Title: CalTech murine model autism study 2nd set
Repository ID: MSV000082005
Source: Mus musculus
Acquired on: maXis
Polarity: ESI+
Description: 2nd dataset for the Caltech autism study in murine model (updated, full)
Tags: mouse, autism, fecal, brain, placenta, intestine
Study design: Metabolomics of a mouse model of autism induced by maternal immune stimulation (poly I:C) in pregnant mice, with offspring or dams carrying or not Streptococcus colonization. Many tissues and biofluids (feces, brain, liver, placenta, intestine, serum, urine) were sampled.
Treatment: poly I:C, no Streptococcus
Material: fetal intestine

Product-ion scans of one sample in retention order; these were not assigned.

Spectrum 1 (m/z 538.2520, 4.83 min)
125.9972   8.6% / 150.0036   9.6% /
171.1237   16.1% / 173.0021   9.6% /
231.1687   9.3% / 238.0050   8.9% /
243.2025   8.9% / 265.0223   8.6% /
286.9394   8.6% / 304.8070   10.7% /
305.1563   12.5% / 309.0121   8.9% /
309.0946   13.2% / 314.9614   8.9% /
364.3007   8.9% / 385.0752   10.0% /
405.8904   11.4% / 409.2753   15.0% /
423.8929   9.3% / 425.3443   9.3% /
474.1644   8.9% / 479.5876   8.9% /
494.2456   8.9% / 498.5004   22.5% /
502.2369   22.5% / 520.2366   14.6% /
535.3145   9.3% / 538.2573   100.0%

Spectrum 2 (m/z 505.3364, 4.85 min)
122.1029   4.8% / 130.0501   5.6% /
147.1150   5.8% / 160.0988   4.8% /
163.1533   6.6% / 209.0609   7.2% /
210.0738   4.1% / 213.1727   4.3% /
231.9659   6.2% / 232.1436   4.1% /
251.1148   4.1% / 251.2144   4.1% /
264.9883   5.8% / 337.0785   5.2% /
356.1733   7.9% / 372.1265   4.8% /
393.9523   4.8% / 408.9403   4.3% /
411.2033   4.8% / 420.4780   4.1% /
432.9153   7.5% / 440.9039   4.6% /
450.9921   4.8% / 462.9088   6.6% /
466.2817   13.0% / 483.1799   5.8% /
502.2255   4.3% / 505.3354   100.0%

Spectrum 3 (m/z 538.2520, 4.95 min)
150.9704   7.1% / 227.1743   5.4% /
339.9814   7.3% / 356.1031   4.8% /
369.0924   5.5% / 378.9091   6.7% /
409.9687   5.7% / 413.1964   7.3% /
434.0099   5.7% / 445.1634   6.9% /
459.9727   9.4% / 462.9962   4.8% /
463.8254   5.4% / 474.2238   6.5% /
475.2995   8.4% / 483.2708   4.8% /
484.7731   4.6% / 500.0876   5.5% /
501.2644   4.8% / 502.2288   20.5% /
503.2359   6.1% / 510.0102   6.3% /
518.9949   7.3% / 520.2491   38.2% /
522.2911   11.1% / 534.3940   5.4% /
535.2552   6.9% / 538.2535   100.0%

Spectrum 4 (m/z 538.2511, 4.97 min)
150.9977   15.6% / 156.0960   15.6% /
170.1188   15.6% / 177.1690   14.1% /
185.1411   17.6% / 208.1292   17.1% /
212.0987   14.1% / 255.2157   15.1% /
288.9920   21.5% / 315.1116   14.6% /
353.2979   18.1% / 369.4366   20.5% /
383.3373   15.6% / 386.9833   16.1% /
422.8357   15.6% / 477.7401   15.6% /
481.2827   26.3% / 484.4943   16.6% /
498.4944   47.8% / 499.2962   16.6% /
502.2343   44.9% / 507.4907   16.1% /
513.2214   19.5% / 519.0084   20.5% /
520.2417   30.2% / 521.9738   21.9% /
536.3369   25.9% / 538.2487   100.0%

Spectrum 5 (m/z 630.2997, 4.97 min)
116.0362   11.2% / 161.1333   10.0% /
201.1093   10.3% / 271.9073   10.0% /
272.1263   12.7% / 446.4842   7.9% /
474.5330   10.9% / 486.2468   7.9% /
496.3236   7.9% / 502.2292   10.3% /
508.2607   7.6% / 508.7934   10.0% /
520.2413   21.4% / 521.2415   11.2% /
526.2781   9.7% / 538.2026   12.1% /
538.2535   100.0% / 539.2689   16.3% /
540.2484   11.2% / 543.2836   10.6% /
545.5415   9.1% / 551.6119   11.8% /
556.2639   50.7% / 557.2535   15.7% /
558.2614   14.5% / 575.2793   7.9% /
587.2264   13.0% / 606.2596   10.3%

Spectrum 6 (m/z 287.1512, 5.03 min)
84.0899   5.4% / 113.0607   100.0% /
114.0606   22.5% / 149.0136   7.5% /
149.0924   3.6% / 152.9104   3.9% /
168.9072   5.2% / 181.0116   9.0% /
183.9710   8.5% / 194.9810   8.0% /
201.0971   5.9% / 208.9678   4.7% /
211.0513   4.7% / 217.9665   6.5% /
226.0204   4.7% / 240.0524   6.2% /
245.0592   10.6% / 246.9620   5.2% /
250.1969   6.2% / 250.9666   7.8% /
251.2013   4.9% / 259.0206   4.1% /
259.0628   4.9% / 262.1125   5.2% /
262.9249   4.4% / 263.0023   4.9% /
263.0633   6.7% / 267.0379   4.4%

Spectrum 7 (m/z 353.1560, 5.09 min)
111.0247   8.0% / 132.0136   6.7% /
158.0286   6.4% / 165.0070   10.9% /
193.0249   7.0% / 195.0077   5.8% /
201.9940   7.4% / 203.0439   7.0% /
213.9808   6.4% / 225.9693   7.4% /
227.0161   10.3% / 237.0633   12.2% /
238.0643   7.0% / 248.9579   10.6% /
262.0050   11.2% / 265.9683   5.8% /
282.9395   5.8% / 292.0400   9.6% /
292.0661   14.1% / 293.0427   8.0% /
293.9921   7.7% / 300.9892   10.6% /
305.9578   15.4% / 315.0297   9.6% /
318.9332   6.7% / 332.8184   8.3% /
351.1295   9.3% / 353.1552   100.0%

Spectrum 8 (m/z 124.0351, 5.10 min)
80.0461   29.3% / 84.9608   44.0% /
104.0325   57.3% / 113.9638   49.3% /
124.0373   100.0%

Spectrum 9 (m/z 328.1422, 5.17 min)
140.0659   8.7% / 147.0527   9.2% /
158.9849   7.8% / 191.0003   6.7% /
201.0901   8.7% / 207.0898   10.6% /
208.0988   14.8% / 209.1094   16.0% /
230.1363   9.0% / 234.9651   6.7% /
237.9155   6.2% / 238.1115   18.2% /
242.9008   10.1% / 245.0908   12.6% /
246.9260   6.4% / 253.0813   7.0% /
257.0186   6.2% / 263.9860   6.7% /
268.1210   38.1% / 269.1272   7.6% /
280.0180   6.4% / 283.2446   6.7% /
292.9908   10.4% / 298.1332   52.9% /
306.9555   6.7% / 308.0714   9.8% /
318.1283   6.7% / 328.1415   100.0%

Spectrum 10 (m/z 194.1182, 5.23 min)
83.0729   10.4% / 84.0814   13.4% /
123.0569   15.4% / 141.9652   10.4% /
148.0038   9.5% / 148.9929   9.9% /
149.0097   10.4% / 156.0172   15.4% /
157.0768   5.5% / 170.0700   15.9% /
170.9708   10.9% / 171.0139   13.9% /
178.1234   11.9% / 181.9766   15.9% /
184.9912   13.4% / 194.1204   100.0%

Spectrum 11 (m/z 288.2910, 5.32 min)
88.0764   11.0% / 106.0872   13.7% /
113.0559   6.7% / 133.0023   5.0% /
152.1706   8.7% / 167.0230   7.1% /
167.9723   7.7% / 190.9506   5.4% /
195.1029   4.4% / 212.8876   2.9% /
222.9718   5.2% / 239.8652   6.0% /
240.9128   2.3% / 247.9878   4.8% /
250.9960   9.8% / 261.8417   4.6% /
288.2925   100.0%

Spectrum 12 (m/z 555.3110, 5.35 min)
81.0685   2.6% / 85.0287   10.0% /
119.0836   2.6% / 142.0891   2.6% /
144.1041   10.5% / 145.0679   2.6% /
178.9569   2.4% / 203.1801   6.1% /
224.0636   2.3% / 243.1490   3.8% /
279.2081   2.3% / 294.1876   3.0% /
333.2078   11.2% / 334.2165   2.5% /
350.9479   2.2% / 365.0620   3.0% /
371.9546   2.5% / 378.2627   3.5% /
379.1171   3.8% / 426.1122   2.9% /
427.2629   2.8% / 445.0172   2.3% /
465.1507   3.3% / 491.5865   3.0% /
497.5217   3.0% / 526.5060   4.7% /
537.7906   2.5% / 555.3096   100.0%
